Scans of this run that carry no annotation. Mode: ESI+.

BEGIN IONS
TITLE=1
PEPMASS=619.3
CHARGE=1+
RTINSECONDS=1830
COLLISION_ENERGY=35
601.2 999
591.2 278
456.2 154
573.2 68
438.2 51
482.2 42
464.3 42
398.3 35
428.2 27
470.1 21
481.0 13
454.2 11
END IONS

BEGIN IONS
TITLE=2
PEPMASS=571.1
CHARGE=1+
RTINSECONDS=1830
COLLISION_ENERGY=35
420.1 999
446.1 534
419.1 443
421.1 303
445.2 233
447.2 200
571.1 174
554.2 165
394.2 97
287.1 73
555.2 73
288.1 60
393.1 50
553.4 45
395.2 34
498.2 29
530.1 27
526.1 25
544.2 24
436.2 21
286.2 19
392.3 16
512.2 16
528.2 13
531.2 13
527.3 13
435.2 11
289.2 11
499.2 11
497.2 10
END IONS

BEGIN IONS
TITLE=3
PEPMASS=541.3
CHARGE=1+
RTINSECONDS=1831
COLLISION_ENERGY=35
198.1 999
208.1 940
457.2 911
207.1 708
523.3 677
197.1 612
274.2 579
275.2 519
209.2 431
199.2 377
456.2 375
293.2 342
292.2 341
190.1 330
189.1 231
191.2 179
522.6 147
497.3 131
447.1 129
291.1 128
273.0 121
505.2 117
455.1 91
446.1 89
439.3 82
180.1 77
232.3 73
179.1 70
256.3 66
161.0 60
487.2 57
496.3 56
181.2 54
159.1 48
509.2 47
176.1 46
END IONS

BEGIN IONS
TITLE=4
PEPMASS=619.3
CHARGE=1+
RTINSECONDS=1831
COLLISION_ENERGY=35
602.2 999
592.1 332
457.3 109
574.3 63
456.2 46
439.3 37
465.3 30
483.2 22
482.2 19
573.6 18
438.5 16
429.3 16
464.2 16
399.2 15
471.2 14
455.2 13
398.2 13
END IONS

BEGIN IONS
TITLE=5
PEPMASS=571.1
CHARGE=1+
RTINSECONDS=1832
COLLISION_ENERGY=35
419.1 999
445.1 782
420.1 384
446.1 310
553.1 189
287.1 117
421.2 114
447.1 106
554.2 80
393.2 48
286.0 36
571.1 32
497.3 31
555.1 30
525.2 24
288.1 23
394.2 18
543.3 18
498.2 15
435.1 14
257.2 13
401.1 13
417.2 13
527.3 12
529.3 11
229.1 11
END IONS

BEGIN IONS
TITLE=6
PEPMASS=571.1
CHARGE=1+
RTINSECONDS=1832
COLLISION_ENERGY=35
420.1 999
446.1 822
419.1 663
445.1 443
571.2 365
421.1 330
447.1 240
554.1 208
287.2 105
555.2 92
553.2 64
288.1 60
498.1 44
393.3 40
394.1 32
526.1 27
286.3 21
544.1 17
436.3 16
289.1 14
392.4 13
527.2 13
528.0 12
545.1 12
499.3 11
395.1 11
497.0 11
543.2 11
530.2 11
END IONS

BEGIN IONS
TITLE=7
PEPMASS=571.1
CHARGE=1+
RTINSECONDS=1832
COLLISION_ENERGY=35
421.2 999
447.1 803
420.2 568
446.2 437
422.2 307
448.1 301
555.2 199
419.1 193
445.3 140
556.2 134
288.1 74
287.1 60
554.5 58
395.2 48
289.2 44
499.2 36
394.3 29
500.3 25
527.2 25
545.1 24
528.2 20
290.2 17
393.1 16
531.3 15
498.3 14
530.2 14
437.2 12
526.2 12
513.3 11
375.3 11
286.3 11
END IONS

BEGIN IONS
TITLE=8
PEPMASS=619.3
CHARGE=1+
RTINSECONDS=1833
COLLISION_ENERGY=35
601.2 999
591.3 325
456.1 174
573.2 72
482.2 62
438.2 55
464.2 45
428.3 25
398.2 22
481.4 20
587.3 16
470.2 16
455.5 14
454.2 13
583.1 13
610.2 11
END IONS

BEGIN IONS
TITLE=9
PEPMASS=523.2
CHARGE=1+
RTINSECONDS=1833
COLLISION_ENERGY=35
256.2 999
257.3 699
255.1 430
505.5 301
504.9 148
504.2 113
274.3 97
487.3 96
275.3 83
273.4 75
478.3 52
174.2 47
479.3 46
214.2 42
199.2 41
200.1 39
258.1 39
317.2 37
461.2 34
175.3 32
491.2 31
468.5 30
486.5 29
316.1 28
198.2 27
173.2 26
240.4 25
507.3 23
228.4 22
298.1 21
176.2 21
297.2 21
259.4 18
215.2 18
443.0 18
212.7 18
END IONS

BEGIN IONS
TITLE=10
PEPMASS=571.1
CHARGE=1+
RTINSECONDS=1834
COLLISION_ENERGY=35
419.1 999
445.1 918
446.1 364
420.1 350
553.2 171
421.2 116
287.1 114
447.1 95
554.2 86
555.3 33
497.1 31
286.1 30
288.1 29
571.1 27
393.1 24
525.2 22
527.2 16
417.1 13
498.2 12
391.3 11
END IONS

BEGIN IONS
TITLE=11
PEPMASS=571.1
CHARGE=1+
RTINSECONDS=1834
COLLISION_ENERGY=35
420.1 999
446.1 874
419.2 522
445.2 389
447.1 329
421.2 302
554.1 212
571.2 206
555.2 103
287.1 98
288.1 73
553.3 47
498.2 41
526.2 22
286.1 22
544.2 18
499.2 16
394.2 16
289.1 15
393.2 12
392.1 11
527.2 10
END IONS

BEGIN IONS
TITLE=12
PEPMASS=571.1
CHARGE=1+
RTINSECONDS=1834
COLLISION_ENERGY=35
420.1 999
421.2 931
447.1 903
446.1 807
419.2 323
448.2 304
422.2 271
555.2 237
445.2 221
556.1 144
554.1 142
288.2 117
287.1 107
289.2 59
498.3 35
527.2 34
499.2 34
500.2 28
526.1 24
395.3 24
394.2 21
286.1 19
545.3 19
530.1 19
528.2 18
393.2 15
258.2 14
259.1 14
392.2 13
437.2 11
513.1 11
511.9 10
END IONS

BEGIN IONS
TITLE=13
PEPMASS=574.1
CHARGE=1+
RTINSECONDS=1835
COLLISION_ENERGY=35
422.2 999
421.2 894
448.1 876
447.2 710
420.2 374
449.1 333
556.1 305
423.2 259
446.1 240
574.2 218
557.2 174
288.2 103
555.3 100
419.2 89
289.1 86
287.1 58
500.2 51
445.1 34
290.2 31
529.1 28
501.2 28
546.3 28
395.1 27
528.1 26
396.3 21
499.4 20
394.2 18
285.9 17
514.1 16
393.2 16
531.1 14
436.3 13
530.2 11
438.2 11
498.7 11
538.0 11
END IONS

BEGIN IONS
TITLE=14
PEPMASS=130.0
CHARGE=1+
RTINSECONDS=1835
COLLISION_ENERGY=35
83.9 999
102.1 32
74.1 28
112.0 25
86.1 14
84.7 10
END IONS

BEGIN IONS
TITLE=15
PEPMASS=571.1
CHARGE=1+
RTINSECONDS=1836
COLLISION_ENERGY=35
419.2 999
445.1 887
420.1 376
446.1 333
553.1 164
287.1 121
421.1 109
447.1 100
554.1 92
497.2 39
555.2 37
288.1 35
525.2 35
571.2 33
286.2 23
393.2 21
498.2 16
526.2 14
417.2 11
229.2 11
527.2 10
391.2 10
285.4 10
END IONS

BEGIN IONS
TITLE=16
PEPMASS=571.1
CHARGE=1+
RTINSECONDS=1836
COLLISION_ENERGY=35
420.1 999
446.1 887
419.2 411
445.1 381
421.2 362
447.1 298
554.1 238
571.3 177
555.2 105
287.1 95
288.2 70
498.2 39
526.2 33
418.5 26
553.1 21
286.3 20
499.2 17
394.2 15
544.1 14
527.2 12
258.0 12
393.3 12
512.2 11
497.1 11
392.2 10
436.0 10
289.1 10
END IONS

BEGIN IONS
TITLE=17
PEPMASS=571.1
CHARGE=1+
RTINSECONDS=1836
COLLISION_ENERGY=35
421.2 999
447.2 887
420.2 658
446.1 522
448.1 275
422.2 268
555.2 244
419.1 185
556.1 149
445.1 115
288.2 88
554.4 69
287.1 62
289.2 51
499.3 43
527.2 25
395.2 24
528.2 20
500.3 18
529.2 15
498.6 15
286.1 15
437.2 14
497.9 12
544.7 12
537.1 12
545.4 12
394.1 12
530.1 11
393.1 10
END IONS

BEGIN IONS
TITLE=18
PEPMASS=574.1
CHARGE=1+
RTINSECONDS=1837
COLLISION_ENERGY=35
448.1 999
421.3 997
422.2 875
447.1 768
420.2 346
556.2 340
423.2 315
449.1 298
446.2 224
574.2 218
557.2 192
288.1 103
555.1 100
289.2 97
419.2 83
287.1 70
445.3 63
500.2 57
290.1 44
396.2 34
501.1 34
528.3 33
546.1 23
395.1 22
437.1 21
286.2 18
499.1 16
527.2 16
529.2 14
410.3 13
532.1 12
531.1 12
538.0 12
394.2 11
514.2 10
258.2 10
END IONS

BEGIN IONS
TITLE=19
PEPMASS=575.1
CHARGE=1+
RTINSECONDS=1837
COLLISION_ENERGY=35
422.2 999
449.2 970
423.1 970
448.2 809
421.2 518
557.2 499
450.1 367
447.1 334
424.1 275
575.2 252
558.2 204
547.2 191
556.3 114
420.2 96
289.2 94
446.1 80
288.1 79
290.2 78
439.1 73
501.1 64
529.1 40
426.3 38
502.3 38
291.1 37
287.1 35
396.2 35
397.2 34
530.1 33
438.3 31
419.2 27
539.2 23
394.4 20
531.2 20
395.3 20
500.0 19
408.1 18
END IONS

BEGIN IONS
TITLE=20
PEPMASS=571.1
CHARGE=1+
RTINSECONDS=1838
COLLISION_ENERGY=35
419.1 999
445.1 894
420.1 356
446.1 319
553.1 187
447.2 135
421.3 126
287.1 97
554.1 78
497.1 43
286.1 34
571.2 33
555.2 30
288.2 24
525.2 23
498.2 22
401.2 17
417.1 17
393.1 16
511.1 13
527.3 12
257.1 11
543.1 11
499.2 11
END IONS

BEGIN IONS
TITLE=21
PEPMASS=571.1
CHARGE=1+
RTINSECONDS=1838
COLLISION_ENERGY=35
420.1 999
446.2 866
419.1 432
421.2 332
445.1 322
447.1 302
554.1 219
571.2 150
555.2 122
287.1 94
288.1 68
498.2 37
286.1 27
499.3 25
553.2 24
394.1 20
395.3 19
497.3 15
526.1 13
393.0 13
544.3 13
512.2 11
530.1 11
END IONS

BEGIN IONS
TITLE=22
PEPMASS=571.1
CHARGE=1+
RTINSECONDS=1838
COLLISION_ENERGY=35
421.2 999
447.1 916
420.2 568
446.1 441
422.1 320
448.2 316
555.1 233
445.3 150
419.2 148
556.1 138
395.2 90
288.1 86
287.2 74
554.1 53
437.1 45
289.1 45
499.2 32
396.2 30
527.0 27
528.3 19
394.2 17
537.0 17
286.2 17
500.2 16
498.3 16
405.2 14
545.2 13
438.2 12
393.3 11
530.3 10
529.2 10
258.3 10
531.2 10
END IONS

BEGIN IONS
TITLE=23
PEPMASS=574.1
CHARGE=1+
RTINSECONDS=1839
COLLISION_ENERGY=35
422.2 999
448.2 838
421.2 807
447.3 695
449.1 341
420.2 283
423.2 267
556.2 234
446.2 179
574.2 158
557.1 150
396.2 88
288.1 86
289.1 63
395.2 59
555.3 56
287.2 51
419.2 45
438.1 36
445.2 36
290.2 36
546.3 31
529.1 31
500.2 29
437.2 26
394.4 23
397.2 21
501.3 20
528.2 20
538.2 18
286.2 16
499.2 13
531.1 13
514.2 12
439.3 12
532.1 12
END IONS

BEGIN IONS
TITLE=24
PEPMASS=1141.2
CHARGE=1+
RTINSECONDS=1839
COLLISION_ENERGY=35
1122.7 999
1129.1 429
989.0 367
989.6 331
880.6 273
761.1 188
689.0 184
1021.4 183
1097.4 177
571.4 151
1079.1 136
1015.3 123
910.4 120
341.6 118
731.5 105
1031.3 103
1018.3 103
717.6 103
1080.2 96
1121.5 87
996.9 59
395.4 58
419.1 51
681.4 47
891.4 30
1123.5 23
END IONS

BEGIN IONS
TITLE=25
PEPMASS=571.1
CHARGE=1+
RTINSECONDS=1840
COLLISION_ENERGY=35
419.2 999
445.2 802
446.1 293
420.2 285
421.1 187
553.2 165
447.1 138
287.1 96
554.2 68
571.2 35
555.1 33
497.1 29
286.2 29
525.1 25
288.1 25
393.2 20
395.2 18
437.1 17
498.1 16
511.2 14
417.1 13
527.3 11
401.1 11
543.2 11
END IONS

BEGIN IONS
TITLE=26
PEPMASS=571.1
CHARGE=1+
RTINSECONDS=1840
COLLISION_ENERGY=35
420.1 999
446.1 953
419.1 875
445.2 583
571.2 576
421.2 497
447.2 424
554.1 219
287.1 133
555.3 131
395.2 88
288.2 86
553.2 79
498.2 41
286.2 33
526.2 32
437.2 28
394.1 24
497.0 18
527.1 18
499.2 17
417.1 16
544.2 16
393.1 15
257.1 13
525.1 13
229.1 12
289.3 11
512.2 11
530.3 11
405.3 10
END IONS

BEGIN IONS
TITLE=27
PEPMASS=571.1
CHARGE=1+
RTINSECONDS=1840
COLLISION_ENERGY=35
421.2 999
447.2 686
420.1 318
446.1 241
422.2 231
448.1 204
395.1 176
555.2 121
419.2 103
556.3 82
437.1 75
445.1 69
554.3 40
288.2 39
287.1 36
396.2 35
394.5 24
537.1 20
289.2 20
438.2 17
393.2 15
499.2 14
527.3 14
405.2 14
531.2 13
545.2 12
END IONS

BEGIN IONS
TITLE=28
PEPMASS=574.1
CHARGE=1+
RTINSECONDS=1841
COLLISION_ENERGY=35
421.2 999
447.2 797
422.2 767
448.2 492
420.3 244
395.2 226
423.2 186
556.2 149
449.1 147
396.2 144
446.1 117
437.2 93
555.1 87
438.1 65
557.2 63
574.1 59
288.1 53
419.1 48
287.1 41
445.1 39
289.2 36
538.0 25
397.2 24
537.1 23
405.2 21
500.1 20
531.2 19
290.2 19
528.2 18
439.1 15
532.3 13
519.1 13
499.2 13
406.2 12
394.2 11
END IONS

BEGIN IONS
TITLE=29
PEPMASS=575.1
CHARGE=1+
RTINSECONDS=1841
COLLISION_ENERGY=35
423.2 999
422.2 920
449.1 722
448.2 523
421.1 292
447.2 236
424.1 230
439.1 215
557.2 213
450.2 204
396.2 176
397.2 156
575.2 99
547.2 93
558.1 81
556.4 71
420.3 69
395.3 68
438.1 67
289.2 51
288.2 37
446.0 33
538.7 30
533.2 30
398.1 29
437.2 28
290.3 28
407.2 24
406.2 22
287.2 21
532.2 19
408.2 18
539.4 18
529.1 17
426.2 17
501.2 17
END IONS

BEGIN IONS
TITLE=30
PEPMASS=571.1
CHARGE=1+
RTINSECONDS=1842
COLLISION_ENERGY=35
419.2 999
445.1 845
421.2 436
420.2 309
447.1 301
446.1 300
553.1 186
287.1 112
395.2 96
554.1 71
437.2 44
555.2 42
497.2 31
286.1 26
393.2 26
288.2 25
571.2 23
525.1 18
543.2 15
498.2 15
527.1 15
394.2 14
511.1 14
401.2 13
526.2 13
417.0 11
END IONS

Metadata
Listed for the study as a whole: Physcomitrium patens, blank sample
Instrument: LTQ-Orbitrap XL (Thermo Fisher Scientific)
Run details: organism: Physcomitrium patens; strain: Gransden; tissue: gametophore; treatment: 14C treatment
Dataset: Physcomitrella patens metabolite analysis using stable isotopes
